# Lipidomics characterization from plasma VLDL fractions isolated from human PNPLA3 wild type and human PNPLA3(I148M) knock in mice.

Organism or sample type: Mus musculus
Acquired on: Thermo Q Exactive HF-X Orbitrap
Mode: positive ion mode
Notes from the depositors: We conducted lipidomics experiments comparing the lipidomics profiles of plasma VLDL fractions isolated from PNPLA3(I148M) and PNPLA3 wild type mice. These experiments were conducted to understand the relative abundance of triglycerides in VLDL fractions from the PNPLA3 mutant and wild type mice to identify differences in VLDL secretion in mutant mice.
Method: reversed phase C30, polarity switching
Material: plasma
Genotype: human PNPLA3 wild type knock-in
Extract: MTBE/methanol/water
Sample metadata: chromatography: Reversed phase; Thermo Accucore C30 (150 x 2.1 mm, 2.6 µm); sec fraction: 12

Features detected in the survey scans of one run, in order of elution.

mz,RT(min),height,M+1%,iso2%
214.1801,17.81,1.6e5,-,-
987.8459,17.81,1.6e5,-,-
589.6035,17.81,1.5e5,-,-
281.1598,17.81,1.4e5,-,-
311.1448,17.81,1.3e5,-,-
277.0692,17.82,1.5e5,-,-
703.5399,17.82,1.2e5,-,-
286.2376,17.82,1.2e5,-,-
365.1924,17.82,1.1e5,-,-
218.1081,17.82,1.0e5,-,-
204.1595,17.83,1.9e5,-,-
279.1576,17.83,1.2e5,-,-
242.1610,17.83,9.8e4,-,-
293.2087,17.85,1.3e5,-,-
242.0349,17.85,1.2e5,-,-
563.5336,17.86,3.2e5,-,-
278.2690,17.86,1.3e5,-,-
261.2424,17.86,1.3e5,-,-
497.4248,17.86,1.2e5,-,-
413.3239,17.86,1.1e5,-,-
299.2193,17.86,1.0e5,-,-
369.3507,17.88,1.9e5,-,-
419.3149,17.89,1.4e5,-,-
341.1571,17.89,1.2e5,-,-
499.4041,17.89,1.2e5,-,-
557.4462,17.91,1.1e5,-,-
212.1758,17.94,1.4e5,-,-
748.5218,17.94,1.2e5,-,-
251.2230,17.94,1.2e5,-,-
409.3720,17.94,9.7e4,-,-
266.2228,17.94,9.6e4,-,-
392.2879,17.95,1.3e5,-,-
261.1961,17.95,1.2e5,-,-
390.2979,17.95,1.2e5,-,-
321.2643,17.95,1.2e5,-,-
1011.9156,17.97,1.4e5,-,-
209.1649,17.97,1.1e5,-,-
1055.9448,17.98,4.0e5,66,-
1052.9477,17.98,1.2e5,-,-
235.1915,17.98,1.2e5,-,-
